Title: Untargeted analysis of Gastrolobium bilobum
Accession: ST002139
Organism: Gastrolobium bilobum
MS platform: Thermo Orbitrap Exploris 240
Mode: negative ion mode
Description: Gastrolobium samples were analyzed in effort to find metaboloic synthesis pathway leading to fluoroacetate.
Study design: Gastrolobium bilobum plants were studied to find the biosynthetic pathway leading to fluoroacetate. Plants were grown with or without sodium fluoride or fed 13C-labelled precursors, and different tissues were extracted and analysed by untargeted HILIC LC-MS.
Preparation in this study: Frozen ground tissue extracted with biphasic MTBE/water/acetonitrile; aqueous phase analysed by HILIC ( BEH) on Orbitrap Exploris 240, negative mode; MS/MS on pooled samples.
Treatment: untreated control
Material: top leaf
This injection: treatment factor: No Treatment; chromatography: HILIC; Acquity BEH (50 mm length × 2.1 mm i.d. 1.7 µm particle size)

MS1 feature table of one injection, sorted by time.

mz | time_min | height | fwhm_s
100.934 | 1.77 | 2.3e5 | 7
175.025 | 1.77 | 9.5e4 | 1
230.998 | 1.77 | 7.3e4 | 5
68.996 | 1.78 | 2.2e5 | 2
342.877 | 1.78 | 1.9e5 | 6
196.994 | 1.78 | 8.6e4 | 2
366.046 | 1.78 | 1.4e5 | 1
197.963 | 1.78 | 1.3e5 | 4
350.072 | 1.78 | 2.1e5 | 1
328.090 | 1.78 | 1.3e5 | 1
434.033 | 1.78 | 1.1e5 | 1
418.060 | 1.78 | 9.3e4 | 1
318.061 | 1.78 | 8.8e4 | 1
345.080 | 1.78 | 8.5e4 | 1
227.054 | 1.78 | 5.7e4 | 3
68.996 | 1.79 | 2.5e5 | 2
329.088 | 1.79 | 1.3e5 | 1
129.976 | 1.79 | 1.9e5 | 5
187.097 | 1.79 | 1.6e5 | 1
228.989 | 1.79 | 7.7e4 | 1
223.909 | 1.79 | 6.5e4 | 7
207.051 | 1.79 | 6.0e4 | 2
66.010 | 1.79 | 9.4e4 | 1
192.929 | 1.79 | 7.4e4 | 11
356.099 | 1.79 | 6.0e4 | 1
116.929 | 1.79 | 2.0e5 | 10
194.906 | 1.79 | 1.8e5 | 5
265.054 | 1.79 | 1.1e5 | 1
189.035 | 1.79 | 8.8e4 | 1
416.883 | 1.79 | 6.8e4 | 5
389.112 | 1.79 | 5.9e4 | 1
218.963 | 1.80 | 5.0e5 | 8
187.038 | 1.80 | 3.0e5 | 1
197.067 | 1.80 | 2.9e5 | 1
208.935 | 1.80 | 2.3e5 | 4
151.061 | 1.80 | 2.2e5 | 1
146.966 | 1.80 | 1.8e5 | 4
410.865 | 1.80 | 1.6e5 | 5
160.062 | 1.80 | 1.2e5 | 1
243.000 | 1.80 | 7.2e4 | 6
391.125 | 1.80 | 5.8e4 | 1
224.803 | 1.80 | 1.9e5 | 11
226.801 | 1.80 | 1.3e5 | 7
553.133 | 1.80 | 5.3e4 | 1
210.931 | 1.80 | 1.4e5 | 3
232.925 | 1.80 | 6.2e4 | 7
177.903 | 1.80 | 6.0e4 | 5
322.893 | 1.80 | 5.2e4 | 4
172.958 | 1.80 | 4.6e5 | 8
443.120 | 1.80 | 1.9e5 | 1
235.954 | 1.80 | 6.5e4 | 4
344.099 | 1.80 | 5.2e4 | 1
220.083 | 1.81 | 4.6e5 | 1
384.072 | 1.81 | 1.5e5 | 1
286.951 | 1.81 | 9.0e4 | 6
173.957 | 1.81 | 5.9e4 | 7
533.151 | 1.81 | 3.7e5 | 2
523.122 | 1.81 | 2.0e5 | 2
386.841 | 1.81 | 5.6e4 | 5
230.766 | 1.81 | 5.6e4 | 2
550.141 | 1.81 | 1.1e5 | 2
525.120 | 1.81 | 6.1e4 | 2
241.047 | 1.81 | 1.7e5 | 2
330.120 | 1.81 | 1.4e5 | 1
229.937 | 1.81 | 1.3e5 | 4
287.002 | 1.81 | 7.1e4 | 5
307.140 | 1.81 | 6.8e4 | 1
335.891 | 1.81 | 5.8e4 | 5
435.091 | 1.82 | 2.4e5 | 1
101.024 | 1.82 | 1.4e5 | 2
210.983 | 1.82 | 1.1e5 | 2
254.015 | 1.82 | 9.0e4 | 3
503.079 | 1.82 | 6.1e4 | 2
273.891 | 1.82 | 5.3e4 | 5
120.032 | 1.82 | 2.3e5 | 3
142.999 | 1.82 | 6.3e4 | 4
472.833 | 1.82 | 5.5e4 | 3
187.942 | 1.82 | 2.5e5 | 4
220.960 | 1.82 | 9.8e4 | 3
245.984 | 1.82 | 8.8e4 | 7
285.909 | 1.82 | 6.6e4 | 7
200.953 | 1.82 | 6.4e4 | 4
163.061 | 1.82 | 1.0e5 | 1
182.978 | 1.82 | 8.6e4 | 6
601.138 | 1.82 | 6.3e4 | 2
236.005 | 1.82 | 5.9e4 | 4
305.013 | 1.83 | 2.2e5 | 4
208.986 | 1.83 | 1.9e5 | 6
182.046 | 1.83 | 1.6e5 | 1
210.969 | 1.83 | 8.1e4 | 2
513.033 | 1.83 | 6.5e4 | 2
219.963 | 1.83 | 6.1e4 | 6
111.009 | 1.83 | 5.4e4 | 3
226.996 | 1.83 | 3.9e5 | 2
481.096 | 1.83 | 3.0e5 | 1
129.019 | 1.83 | 1.6e5 | 2
549.084 | 1.83 | 8.0e4 | 1
147.030 | 1.83 | 6.3e4 | 3
142.982 | 1.83 | 2.0e5 | 4
362.073 | 1.83 | 1.4e5 | 1
337.051 | 1.83 | 1.2e5 | 2
174.954 | 1.83 | 8.8e4 | 6
175.061 | 1.83 | 6.8e4 | 3
497.070 | 1.83 | 6.3e4 | 2
118.993 | 1.83 | 6.2e5 | 6
155.010 | 1.83 | 6.0e5 | 1
367.064 | 1.83 | 2.1e5 | 1
111.020 | 1.83 | 1.6e5 | 1
227.054 | 1.83 | 7.6e4 | 1
174.077 | 1.83 | 6.7e4 | 3
299.077 | 1.84 | 5.7e5 | 1
335.054 | 1.84 | 3.7e5 | 2
137.024 | 1.84 | 7.2e4 | 3
303.085 | 1.84 | 3.1e5 | 1
289.060 | 1.84 | 2.5e5 | 1
381.102 | 1.84 | 2.3e5 | 1
330.104 | 1.84 | 1.5e5 | 1
305.082 | 1.84 | 9.2e4 | 1
335.073 | 1.84 | 8.2e4 | 1
423.091 | 1.84 | 8.0e4 | 1
88.004 | 1.84 | 6.7e4 | 3
267.108 | 1.84 | 6.4e4 | 1
355.010 | 1.84 | 5.9e4 | 5
367.077 | 1.84 | 5.4e4 | 1
355.104 | 1.84 | 4.1e5 | 1
138.860 | 1.84 | 1.8e5 | 11
123.902 | 1.84 | 1.2e5 | 5
291.057 | 1.84 | 7.3e4 | 1
68.996 | 1.85 | 2.9e5 | 3
341.109 | 1.85 | 1.9e5 | 1
331.080 | 1.85 | 9.2e4 | 1
295.103 | 1.85 | 5.6e4 | 1
375.093 | 1.85 | 4.2e5 | 1
255.072 | 1.85 | 3.2e5 | 4
397.075 | 1.85 | 1.5e5 | 1
325.093 | 1.85 | 2.2e5 | 1
365.065 | 1.85 | 1.0e5 | 1
409.096 | 1.85 | 8.2e4 | 1
145.051 | 1.85 | 7.2e4 | 3
329.088 | 1.85 | 5.5e5 | 1
75.009 | 1.85 | 3.4e5 | 21
207.066 | 1.85 | 1.3e5 | 1
472.834 | 1.85 | 7.2e4 | 1
248.887 | 1.85 | 6.5e4 | 8
232.764 | 1.86 | 1.2e5 | 1
144.977 | 1.86 | 2.6e5 | 10
346.979 | 1.86 | 7.0e4 | 6
383.060 | 1.86 | 4.6e5 | 1
495.136 | 1.86 | 2.7e5 | 1
451.047 | 1.86 | 1.4e5 | 1
234.761 | 1.86 | 9.4e4 | 3
316.875 | 1.86 | 9.1e4 | 4
230.766 | 1.86 | 5.6e4 | 2
322.893 | 1.86 | 5.3e4 | 2
159.869 | 1.86 | 5.2e4 | 4
384.862 | 1.86 | 8.1e4 | 7
327.130 | 1.86 | 6.0e4 | 2
328.045 | 1.87 | 5.8e5 | 1
396.033 | 1.87 | 1.1e5 | 1
238.932 | 1.87 | 9.9e4 | 6
208.061 | 1.87 | 6.3e4 | 1
146.939 | 1.87 | 3.5e5 | 11
332.922 | 1.87 | 2.4e5 | 8
236.831 | 1.87 | 1.0e5 | 14
178.815 | 1.87 | 6.0e4 | 1
371.120 | 1.87 | 5.9e4 | 2
508.109 | 1.87 | 5.3e4 | 1
59.014 | 1.87 | 3.8e5 | 3
243.055 | 1.87 | 1.5e5 | 4
393.043 | 1.87 | 7.4e4 | 4
200.953 | 1.87 | 5.2e4 | 1
98.972 | 1.87 | 2.1e5 | 9
543.033 | 1.87 | 1.0e5 | 5
242.943 | 1.87 | 5.5e4 | 4
478.852 | 1.88 | 8.7e4 | 4
275.088 | 1.88 | 8.0e4 | 1
336.859 | 1.88 | 6.3e4 | 2
71.014 | 1.88 | 6.1e5 | 1
254.960 | 1.88 | 3.7e5 | 1
227.054 | 1.88 | 1.0e5 | 4
306.919 | 1.88 | 9.0e4 | 5
193.039 | 1.88 | 8.6e4 | 1
374.906 | 1.88 | 6.0e4 | 3
157.062 | 1.88 | 7.0e5 | 1
326.903 | 1.88 | 5.5e5 | 5
258.916 | 1.88 | 4.5e5 | 7
256.958 | 1.88 | 2.9e5 | 1
299.919 | 1.88 | 2.0e5 | 2
109.041 | 1.88 | 1.6e5 | 1
271.055 | 1.88 | 7.8e4 | 1
328.904 | 1.88 | 5.3e4 | 4
367.906 | 1.89 | 8.3e4 | 5
210.884 | 1.89 | 8.0e4 | 4
363.973 | 1.89 | 7.6e4 | 5
219.034 | 1.89 | 5.3e4 | 3
318.980 | 1.89 | 2.9e5 | 9
104.954 | 1.89 | 7.5e4 | 1
307.065 | 1.89 | 7.0e4 | 2
324.908 | 1.89 | 5.6e4 | 3
168.989 | 1.89 | 1.9e5 | 2
